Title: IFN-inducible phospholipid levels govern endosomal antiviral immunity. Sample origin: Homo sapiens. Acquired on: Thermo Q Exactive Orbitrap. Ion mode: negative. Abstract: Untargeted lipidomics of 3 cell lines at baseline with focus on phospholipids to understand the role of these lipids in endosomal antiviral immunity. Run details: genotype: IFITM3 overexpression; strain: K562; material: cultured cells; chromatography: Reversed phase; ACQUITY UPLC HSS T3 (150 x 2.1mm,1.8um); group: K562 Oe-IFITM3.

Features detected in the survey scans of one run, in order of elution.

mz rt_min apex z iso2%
249.150 7.04 5.0e3 - -
339.180 7.04 4.9e3 - -
452.956 7.04 4.5e3 - -
192.856 7.04 4.0e3 - -
299.160 7.04 3.9e3 - -
397.150 7.04 3.7e3 - -
526.296 7.05 1.6e4 - -
705.446 7.05 1.1e4 1 -
251.203 7.05 8.6e3 - -
264.198 7.05 4.2e3 - -
297.145 7.05 3.7e3 - -
557.338 7.06 1.2e4 - -
435.253 7.07 5.6e3 - -
227.042 7.07 3.8e3 - -
614.349 7.08 9.2e3 - -
601.365 7.08 6.3e3 - -
223.083 7.08 3.7e3 - -
675.435 7.09 1.3e4 1 -
628.365 7.09 8.2e3 - -
269.152 7.09 4.0e3 - -
363.223 7.10 1.0e4 - -
661.420 7.10 6.8e3 - -
379.271 7.10 4.8e3 - -
528.275 7.11 1.6e4 - -
379.281 7.11 4.4e3 - -
421.299 7.11 4.2e3 - -
226.190 7.11 3.7e3 - -
476.280 7.12 1.0e4 - -
1480.989 7.13 4.6e3 - -
650.406 7.15 6.0e3 - -
403.130 7.15 4.8e3 - -
439.938 7.15 4.0e3 - -
464.333 7.15 3.8e3 - -
631.409 7.16 6.6e3 - -
371.950 7.18 4.9e3 - -
178.859 7.18 4.7e3 - -
255.223 7.18 4.5e3 - -
150.067 7.19 1.6e4 - -
383.145 7.19 4.6e3 - -
437.109 7.20 5.7e3 - -
504.275 7.20 5.3e3 - -
186.122 7.20 4.7e3 - -
225.125 7.20 4.3e3 - -
417.243 7.21 1.1e4 - -
448.139 7.21 4.5e3 - -
285.245 7.21 3.8e3 - -
242.874 7.21 3.7e3 - -
664.423 7.21 3.7e3 - -
1380.998 7.22 4.4e3 - -
524.337 7.23 1.0e4 1 -
327.255 7.23 1.0e4 - -
510.322 7.23 8.4e3 - -
167.107 7.23 4.1e3 - -
526.296 7.24 1.2e4 - -
241.073 7.24 8.4e3 - -
256.201 7.24 4.9e3 - -
395.267 7.24 4.8e3 - -
204.114 7.24 4.7e3 - -
216.124 7.24 3.9e3 - -
685.190 7.25 1.2e4 1 -
311.189 7.25 4.0e3 - -
405.305 7.25 3.9e3 - -
150.889 7.25 3.8e3 - -
179.082 7.25 3.7e3 - -
255.248 7.26 6.3e3 - -
158.090 7.26 4.5e3 - -
748.186 7.26 4.5e3 - -
431.228 7.27 9.1e3 - -
387.028 7.27 4.5e3 - -
571.351 7.28 1.4e4 - -
585.367 7.28 1.4e4 1 -
255.136 7.28 6.2e3 - -
205.110 7.28 5.1e3 - -
241.120 7.28 4.0e3 - -
593.163 7.28 3.8e3 - -
208.109 7.28 3.7e3 - -
150.067 7.29 1.9e4 - -
183.077 7.29 5.1e3 - -
295.139 7.29 3.7e3 - -
371.157 7.29 5.8e3 - -
370.952 7.29 4.4e3 - -
381.248 7.30 6.3e3 - -
258.902 7.30 4.2e3 - -
554.291 7.31 1.2e4 - -
180.923 7.31 7.4e3 - -
283.172 7.32 5.7e3 - -
209.119 7.32 4.4e3 - -
266.152 7.32 4.1e3 - -
443.303 7.33 1.3e4 1 -
311.152 7.33 5.7e3 - -
1165.991 7.33 4.0e3 - -
403.197 7.34 5.0e3 - -
242.874 7.34 4.7e3 - -
395.249 7.35 2.9e4 1 -
187.098 7.35 2.0e4 - -
599.383 7.35 7.1e3 - -
255.247 7.35 5.8e3 - -
197.082 7.35 4.0e3 - -
223.083 7.35 3.7e3 - -
176.930 7.37 5.3e3 - -
192.911 7.37 5.0e3 - -
242.185 7.37 4.4e3 - -
183.066 7.37 4.3e3 - -
271.086 7.37 4.1e3 - -
150.067 7.38 1.8e4 - -
166.993 7.38 3.9e3 - -
604.365 7.39 5.2e3 - -
466.126 7.39 4.6e3 - -
217.110 7.39 3.9e3 - -
201.859 7.39 3.9e3 - -
269.152 7.39 3.7e3 - -
173.082 7.40 1.1e4 - -
590.349 7.40 8.0e3 - -
300.264 7.40 6.1e3 - -
279.165 7.40 5.2e3 - -
209.155 7.40 4.7e3 - -
181.087 7.40 4.5e3 - -
200.137 7.40 4.4e3 - -
236.141 7.40 4.1e3 - -
314.970 7.40 3.7e3 - -
411.167 7.41 4.3e3 - -
519.152 7.42 4.4e3 - -
678.365 7.42 3.9e3 - -
195.103 7.43 5.4e3 - -
403.129 7.43 4.6e3 - -
421.301 7.43 4.1e3 - -
339.292 7.43 4.0e3 - -
192.856 7.44 4.3e3 - -
150.056 7.44 4.2e3 - -
221.082 7.44 4.0e3 - -
311.189 7.44 3.8e3 - -
191.057 7.44 3.8e3 - -
464.332 7.46 4.3e3 - -
524.337 7.46 4.0e3 - -
307.079 7.46 4.0e3 - -
265.182 7.47 3.8e3 - -
299.260 7.47 2.7e4 - -
387.028 7.47 4.7e3 - -
439.275 7.48 2.1e4 1 -
172.098 7.49 3.9e3 - -
457.367 7.50 8.5e3 - -
317.891 7.50 4.3e3 - -
271.193 7.50 3.7e3 - -
443.351 7.51 7.3e3 - -
318.160 7.52 5.3e3 - -
311.261 7.52 4.9e3 - -
192.114 7.52 4.3e3 - -
599.323 7.53 2.5e4 1 -
429.287 7.53 6.3e3 - -
297.208 7.53 4.7e3 - -
296.261 7.53 3.8e3 - -
150.067 7.54 1.4e4 - -
443.303 7.54 1.6e4 1 -
483.302 7.54 1.2e4 1 -
311.137 7.54 5.8e3 - -
515.220 7.54 4.3e3 - -
189.008 7.54 4.3e3 - -
209.119 7.54 4.2e3 - -
283.249 7.54 4.1e3 - -
161.894 7.54 3.7e3 - -
438.940 7.55 4.0e3 - -
595.159 7.56 7.1e3 - -
244.898 7.56 4.4e3 - -
365.142 7.56 4.2e3 - -
1380.998 7.56 4.1e3 - -
413.187 7.56 3.7e3 - -
324.156 7.57 9.3e3 - -
172.106 7.57 8.4e3 - -
179.082 7.57 3.7e3 - -
245.896 7.58 4.6e3 - -
1480.993 7.58 4.1e3 - -
331.001 7.58 3.9e3 - -
524.302 7.59 2.3e4 1 -
527.328 7.59 9.0e3 - -
264.162 7.59 6.6e3 - -
519.178 7.59 4.3e3 - -
195.855 7.59 4.2e3 - -
599.383 7.60 8.1e3 - -
196.025 7.60 4.6e3 - -
397.161 7.60 4.5e3 - -
369.303 7.61 1.5e4 - -
637.327 7.61 7.3e3 - -
370.952 7.61 4.9e3 - -
295.139 7.61 4.3e3 - -
452.956 7.61 4.1e3 - -
557.323 7.62 1.1e4 - -
622.338 7.62 1.0e4 - -
608.323 7.62 7.1e3 - -
571.353 7.62 6.7e3 - -
268.237 7.62 4.4e3 - -
480.311 7.63 2.2e4 1 -
566.349 7.63 2.0e4 1 -
580.365 7.63 2.0e4 1 -
457.319 7.63 1.1e4 - -
744.559 7.65 3.9e3 - -
365.238 7.66 2.2e4 - -
309.207 7.66 5.0e3 - -
167.107 7.66 4.5e3 - -
255.089 7.66 4.1e3 - -
231.944 7.66 3.9e3 - -
